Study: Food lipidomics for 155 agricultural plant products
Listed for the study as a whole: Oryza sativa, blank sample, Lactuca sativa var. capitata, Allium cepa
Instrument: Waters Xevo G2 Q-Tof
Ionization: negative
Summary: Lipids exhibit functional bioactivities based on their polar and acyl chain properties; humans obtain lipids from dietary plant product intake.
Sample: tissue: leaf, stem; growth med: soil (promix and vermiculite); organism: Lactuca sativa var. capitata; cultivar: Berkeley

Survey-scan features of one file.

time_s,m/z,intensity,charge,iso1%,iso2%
294,928.4792,2.6e2,-,-,-
294,930.6737,1.8e2,-,-,-
294,320.7246,1.6e2,-,-,-
294,913.6591,6.2e2,-,-,-
294,741.5333,5.6e2,-,-,-
294,199.8089,3.7e2,-,-,-
294,815.5692,5.4e2,-,-,-
294,744.5540,2.9e2,-,-,-
295,989.4808,4.7e2,-,-,-
295,219.8460,3.2e2,-,-,-
295,792.5245,2.6e2,-,-,-
295,835.6382,2.1e2,-,-,-
295,842.5907,2.1e2,-,-,-
295,844.6471,5.9e2,-,-,-
295,903.6655,3.3e2,-,-,-
295,926.4980,2.4e2,-,-,-
295,106.0400,2.1e2,-,-,-
295,827.5466,1.9e2,-,-,-
296,854.5876,2.4e2,-,-,-
296,694.4474,2.3e2,-,-,-
296,812.5394,2.0e2,-,-,-
296,834.6297,6.2e2,-,-,-
296,861.6626,2.7e2,-,-,-
296,452.3612,2.6e2,-,-,-
296,870.6735,2.1e2,-,-,-
296,820.5482,4.6e2,-,-,-
296,701.5670,3.3e2,-,-,-
296,831.5979,5.7e2,-,-,-
296,939.5155,4.0e2,-,-,-
296,927.4850,3.2e2,-,-,-
296,675.5600,2.9e2,-,-,-
296,997.5270,2.2e2,-,-,-
296,124.0521,1.9e2,-,-,-
297,800.5484,6.7e2,-,-,-
297,841.5766,4.4e2,-,-,-
297,987.4814,2.8e2,-,-,-
297,685.4807,2.7e2,-,-,-
297,697.4804,1.8e2,-,-,-
297,381.3746,3.1e2,-,-,-
297,805.5806,2.4e2,-,-,-
297,968.5007,1.6e2,-,-,-
297,701.5754,4.9e2,-,-,-
297,693.4580,4.3e2,-,-,-
297,674.5514,4.0e2,-,-,-
297,797.6134,2.6e2,1,76,-
297,849.5924,2.0e2,-,-,-
297,169.8768,1.6e2,-,-,-
298,996.7110,3.4e2,-,-,-
298,707.4638,2.7e2,-,-,-
298,949.5567,1.8e2,-,-,-
298,714.5125,2.7e2,-,-,-
298,144.8836,2.6e2,-,-,-
298,195.8121,5.6e2,-,-,-
298,461.4022,5.3e2,-,-,-
298,199.8046,2.9e2,-,-,-
298,884.5580,2.8e2,-,-,-
298,843.6025,1.9e2,-,-,-
299,801.5546,2.4e2,-,-,-
299,974.7209,4.4e2,-,-,-
299,672.4753,4.0e2,-,-,-
299,793.5759,2.5e2,-,-,-
299,684.5876,1.8e2,-,-,-
299,826.5548,4.3e2,-,-,-
299,182.8351,1.9e2,-,-,-
299,694.4543,4.7e2,-,-,-
299,938.5450,4.0e2,-,-,-
299,884.5799,3.8e2,-,-,-
299,824.5681,3.3e2,-,-,-
299,700.5673,2.4e2,-,-,-
299,727.5845,1.5e2,-,-,-
300,702.5664,6.5e2,-,-,-
300,322.7142,3.2e2,-,-,-
300,755.5687,3.2e2,-,-,-
300,793.4286,1.6e2,-,-,-
300,674.5572,3.8e2,-,-,-
300,943.4866,2.5e2,-,-,-
300,756.5910,2.0e2,-,-,-
300,928.6584,1.7e2,-,-,-
300,127.0529,1.7e2,-,-,-
300,768.5645,6.0e2,1,31,-
300,462.4102,3.5e2,-,-,-
300,808.5888,2.9e2,-,-,-
300,596.4510,2.1e2,-,-,-
300,823.5856,1.9e2,-,-,-
300,865.5396,2.4e2,-,-,-
300,1005.4974,2.0e2,-,-,-
301,461.3972,3.7e2,-,-,-
301,912.6797,2.7e2,-,-,-
301,782.5790,1.9e2,-,-,-
301,489.4633,1.7e2,-,-,-
301,970.5307,3.7e2,-,-,-
301,106.0424,2.6e2,-,-,-
301,144.8844,2.5e2,-,-,-
301,693.4398,5.7e2,-,-,-
301,831.6031,2.7e2,-,-,-
301,142.8782,1.8e2,-,-,-
301,691.4349,1.8e2,-,-,-
301,997.7095,1.5e2,-,-,-
301,781.6006,2.7e2,-,-,-
302,972.5284,2.4e2,-,-,-
302,219.8431,2.0e2,-,-,-
302,867.6448,6.3e2,-,-,-
302,931.6477,5.1e2,-,-,-
302,809.5882,2.0e2,-,-,-
302,324.7131,1.8e2,-,-,-
302,829.6609,5.2e2,-,-,-
302,900.6779,4.1e2,-,-,-
302,890.6534,4.0e2,-,-,-
302,1008.4960,2.5e2,-,-,-
302,781.5888,2.9e2,-,-,-
302,856.6232,1.7e2,-,-,-
303,943.5045,5.0e2,-,-,-
303,831.5884,3.0e2,-,-,-
303,830.6604,6.3e2,-,-,-
303,1044.6862,3.1e2,-,-,-
303,670.4561,2.1e2,-,-,-
303,857.6184,2.0e2,-,-,-
303,970.5164,6.4e2,-,-,-
303,901.6791,3.1e2,-,-,-
303,1022.5215,2.9e2,-,-,-
303,893.6697,2.8e2,-,-,-
303,942.6620,2.8e2,-,-,-
303,951.5273,3.8e2,-,-,-
303,637.5118,3.1e2,-,-,-
304,867.6473,6.2e2,-,-,-
304,195.8086,3.7e2,-,-,-
304,1002.5600,2.8e2,-,-,-
304,187.9403,2.6e2,-,-,-
304,797.5985,2.2e2,-,-,-
304,917.6846,3.2e2,-,-,-
304,868.5435,4.9e2,-,-,-
304,815.5633,3.6e2,-,-,-
304,137.0085,3.2e2,-,-,-
304,144.8825,2.5e2,-,-,-
304,805.5881,2.1e2,-,-,-
304,941.4982,1.6e2,-,-,-
305,693.4551,6.3e2,-,-,-
305,162.8357,5.0e2,-,-,-
305,944.5005,4.4e2,-,-,-
305,847.5649,3.3e2,-,-,-
305,800.5522,2.3e2,-,-,-
305,1043.6728,2.0e2,-,-,-
305,137.0361,1.6e2,-,-,-
305,796.5833,6.1e2,1,75,-
305,835.6108,2.8e2,-,-,-
305,838.5510,1.6e2,-,-,-
305,804.5845,4.4e2,-,-,-
305,792.5309,2.4e2,-,-,-
305,961.5515,2.3e2,-,-,-
305,685.4908,2.0e2,-,-,-
305,846.6249,1.9e2,-,-,-
305,697.4808,3.0e2,-,-,-
305,859.6260,2.7e2,-,-,-
306,142.8823,3.5e2,-,-,-
306,672.4706,2.7e2,-,-,-
306,854.6030,2.6e2,-,-,-
306,937.5376,1.9e2,-,-,-
306,1001.5410,6.2e2,-,-,-
306,845.6412,5.5e2,-,-,-
306,940.5534,1.6e2,-,-,-
306,952.5476,4.6e2,-,-,-
306,862.6320,3.2e2,-,-,-
306,897.6239,3.0e2,-,-,-
306,596.4573,2.8e2,-,-,-
306,164.8390,1.9e2,-,-,-
306,533.4557,5.8e2,-,-,-
306,952.5009,4.0e2,-,-,-
306,803.5743,2.6e2,-,-,-
307,160.8427,3.3e2,-,-,-
307,162.8399,2.7e2,-,-,-
307,911.5955,2.5e2,-,-,-
307,856.5368,2.0e2,-,-,-
307,1001.5492,5.7e2,-,-,-
307,826.5529,3.4e2,-,-,-
307,600.5380,3.1e2,-,-,-
307,804.5656,3.1e2,-,-,-
307,831.5759,2.9e2,-,-,-
307,860.6264,1.9e2,-,-,-
307,820.5653,3.6e2,-,-,-
307,1003.5529,3.5e2,-,-,-
307,601.5315,1.7e2,-,-,-
308,800.5430,2.0e2,-,-,-
308,767.5779,1.9e2,-,-,-
308,134.0339,1.5e2,-,-,-
308,109.0382,6.3e2,-,-,-
308,597.4537,3.0e2,-,-,-
308,1241.7722,1.7e2,-,-,-
309,970.5196,3.4e2,-,-,-
309,855.5987,2.0e2,-,-,-
309,1241.8077,1.9e2,-,-,-
309,219.8456,1.7e2,-,-,-
309,123.0540,1.9e2,-,-,-
309,859.6229,3.8e2,-,-,-
309,144.8806,3.5e2,-,-,-
310,160.8413,2.3e2,-,-,-
311,1592.1158,5.0e2,-,-,-
311,1007.5383,3.9e2,-,-,-
311,162.8378,3.8e2,-,-,-
311,1002.5491,2.3e2,-,-,-
312,1548.1112,6.7e2,-,-,-
312,957.5186,6.0e2,-,-,-
312,981.5279,5.4e2,-,-,-
312,1003.5676,5.2e2,-,-,-
312,936.5216,3.4e2,-,-,-
312,1424.0025,2.7e2,-,-,-
313,1079.4091,5.4e2,1,85,-
313,199.8081,3.7e2,-,-,-
314,1083.4146,4.3e2,1,76,-
314,932.4931,3.3e2,-,-,-
314,1040.5669,2.7e2,-,-,-
315,993.5805,3.1e2,-,-,-
315,219.8433,3.0e2,-,-,-
315,320.7167,2.4e2,-,-,-
315,984.5338,1.9e2,-,-,-
316,996.5511,3.4e2,-,-,-
316,985.5417,2.9e2,-,-,-
317,221.8451,5.0e2,-,-,-
317,1004.5554,4.4e2,-,-,-
318,982.5418,5.8e2,-,-,-
318,961.5457,4.3e2,1,96,-
318,1071.3867,3.4e2,-,-,-
318,958.5518,2.8e2,-,-,-
319,199.8037,3.4e2,-,-,-
319,1013.5712,3.0e2,-,-,-
319,1008.5408,2.8e2,-,-,-
320,796.5866,4.8e2,1,66,-
320,1025.5531,4.2e2,-,-,-
320,1023.5553,3.2e2,-,-,-
320,1032.5622,2.9e2,-,-,-
320,1050.5798,1.6e2,-,-,-
321,197.8093,5.8e2,-,-,-
321,1049.5307,4.4e2,-,-,-
321,123.0582,2.0e2,-,-,-
321,893.6637,1.9e2,-,-,-
322,844.5900,1.7e2,-,-,-
322,741.6151,3.3e2,-,-,-
322,1065.5567,1.6e2,-,-,-
322,1548.1536,1.6e2,-,-,-
323,1049.5116,4.7e2,1,59,-
323,864.6748,3.0e2,-,-,-
323,1041.5356,2.9e2,-,-,-
323,881.6595,2.8e2,-,-,-
323,981.5536,2.5e2,-,-,-
323,1052.5560,2.0e2,-,-,-
323,824.5404,1.8e2,-,-,-
323,693.5832,5.7e2,1,29,-
323,743.6136,5.1e2,-,-,-
323,884.6281,3.8e2,-,-,-
323,219.8447,3.0e2,-,-,-
323,924.6488,2.8e2,-,-,-
323,812.6116,2.7e2,-,-,-
323,487.4746,1.8e2,-,-,-
323,983.5596,1.6e2,-,-,-
323,845.5928,1.6e2,-,-,-
323,879.6261,6.0e2,-,-,-
323,770.5793,4.0e2,-,-,-
323,1036.5592,3.0e2,-,-,-
323,144.8833,2.9e2,-,-,-
323,182.8384,2.3e2,-,-,-
323,485.2835,1.9e2,-,-,-
323,127.0489,1.8e2,-,-,-
324,858.6295,4.5e2,-,-,-
324,322.7138,2.0e2,-,-,-
324,832.5979,1.7e2,-,-,-
324,869.6060,4.7e2,-,-,-
324,669.4527,3.7e2,-,-,-
324,859.6507,2.8e2,-,-,-
324,883.5455,1.7e2,-,-,-
324,929.5122,5.3e2,-,-,-
324,720.6255,3.8e2,-,-,-
324,769.5825,3.7e2,-,-,-
324,187.9413,2.4e2,-,-,-
324,857.6180,2.4e2,-,-,-
325,714.6148,6.2e2,-,-,-
325,693.4442,5.8e2,-,-,-
325,814.5512,5.1e2,-,-,-
325,486.4668,3.7e2,-,-,-
325,840.5747,3.5e2,-,-,-
325,750.6289,3.5e2,-,-,-
325,928.4860,2.2e2,-,-,-
325,883.6209,1.6e2,-,-,-
326,725.6018,6.6e2,1,53,-
326,754.6347,1.8e2,-,-,-
326,726.6217,5.3e2,-,-,-
326,698.5824,4.0e2,-,-,-
326,708.5117,3.6e2,-,-,-
326,940.6845,2.6e2,-,-,-
326,752.6291,3.3e2,-,-,-
326,776.6117,2.6e2,-,-,-
326,722.6014,2.1e2,-,-,-
326,807.6175,1.5e2,-,-,-
327,696.4713,4.1e2,1,62,-
327,793.4329,1.8e2,-,-,-
327,803.5942,6.2e2,-,-,-
327,734.5636,6.1e2,1,45,-
327,738.6288,4.4e2,-,-,-
327,144.8801,3.1e2,-,-,-
327,148.0541,2.5e2,-,-,-
327,134.0375,1.9e2,-,-,-
327,844.6103,2.7e2,-,-,-
327,819.5395,2.4e2,-,-,-
327,783.5990,6.7e2,-,-,-
327,796.6039,6.4e2,-,-,-
327,929.4953,3.4e2,-,-,-
327,672.4769,2.8e2,-,-,-
327,780.6134,2.7e2,-,-,-
327,760.5767,1.9e2,-,-,-
328,708.6189,6.7e2,-,-,-
328,756.5794,5.1e2,-,-,-
328,739.6188,3.1e2,-,-,-
328,693.4530,6.2e2,1,43,-
328,1001.7362,5.3e2,1,79,-
328,840.5819,2.9e2,-,-,-
328,708.5266,1.7e2,-,-,-
328,857.6134,4.2e2,-,-,-
328,951.5160,3.4e2,-,-,-
328,870.6164,2.7e2,-,-,-
328,987.5330,2.2e2,-,-,-
329,801.6002,6.6e2,-,-,-
329,109.0407,6.3e2,-,-,-
329,796.5921,6.2e2,-,-,-
329,1071.7057,5.0e2,-,-,-
329,1000.5692,4.6e2,-,-,-
329,195.8076,4.1e2,-,-,-
329,622.4683,3.6e2,-,-,-
329,954.6671,3.5e2,1,82,-
329,409.4064,3.4e2,-,-,-
329,1009.5952,2.7e2,-,-,-
329,485.2877,2.2e2,-,-,-
329,709.6104,1.9e2,-,-,-
329,810.6019,4.4e2,-,-,-
329,784.5990,2.6e2,-,-,-
329,410.4096,2.5e2,-,-,-
329,1072.7247,5.1e2,1,44,-
329,810.6117,4.4e2,-,-,-
329,199.8081,3.8e2,-,-,-
329,112.9986,1.7e2,-,-,-
330,195.8107,4.7e2,-,-,-
330,1015.5663,2.5e2,-,-,-
330,896.5751,2.2e2,-,-,-
331,856.6968,4.1e2,-,-,-
331,1002.5566,1.9e2,-,-,-
331,1022.5651,3.7e2,-,-,-
332,987.5514,6.1e2,-,-,-
332,1014.5605,3.8e2,-,-,-
332,961.5415,3.7e2,-,-,-
332,962.5487,3.7e2,-,-,-
332,992.4952,3.4e2,-,-,-
332,967.5368,3.3e2,-,-,-
332,1016.5531,2.4e2,-,-,-
332,142.8827,2.3e2,-,-,-
332,106.0379,2.1e2,-,-,-
332,1012.5553,1.9e2,-,-,-
332,965.5332,1.6e2,-,-,-
333,197.8080,5.7e2,-,-,-
333,937.8000,4.4e2,-,-,-
333,199.8018,2.9e2,-,-,-
333,1026.5888,2.2e2,-,-,-
333,1031.5469,1.9e2,-,-,-
334,1011.5745,2.5e2,-,-,-
334,992.5289,5.6e2,-,-,-
334,1007.5379,4.9e2,-,-,-
334,531.4426,4.6e2,-,-,-
334,893.6654,4.1e2,-,-,-
334,991.4778,3.2e2,-,-,-
334,1034.5768,1.8e2,-,-,-
334,1018.5545,1.8e2,-,-,-
335,1003.5483,5.3e2,-,-,-
335,219.8508,2.8e2,-,-,-
335,961.5583,2.6e2,-,-,-
336,1006.5042,5.5e2,-,-,-
336,873.6859,3.8e2,-,-,-
336,1022.5200,3.4e2,-,-,-
336,889.6713,3.2e2,-,-,-
336,187.9448,2.2e2,-,-,-
336,863.6464,1.9e2,-,-,-
336,668.6189,4.0e2,-,-,-
336,322.7130,2.8e2,-,-,-
337,714.6271,6.4e2,-,-,-
337,731.6108,3.9e2,-,-,-
337,182.8347,2.6e2,-,-,-
337,199.8057,1.8e2,-,-,-
337,802.5544,1.5e2,-,-,-
337,701.6068,5.7e2,-,-,-
337,685.6114,4.8e2,-,-,-
337,693.4565,4.1e2,-,-,-
337,669.4441,3.0e2,-,-,-
338,637.5957,5.6e2,-,-,-
338,898.6392,3.1e2,-,-,-
339,750.6401,4.2e2,-,-,-
339,1573.1561,2.2e2,-,-,-
339,144.8794,2.1e2,-,-,-
339,811.6273,2.0e2,-,-,-
339,1575.1597,1.8e2,-,-,-
340,740.6414,6.0e2,1,46,-
340,754.6366,5.6e2,-,-,-
340,752.6406,4.9e2,1,46,-
340,1481.2361,3.0e2,-,-,-
340,713.6086,2.7e2,-,-,-
340,106.0390,1.9e2,-,-,-
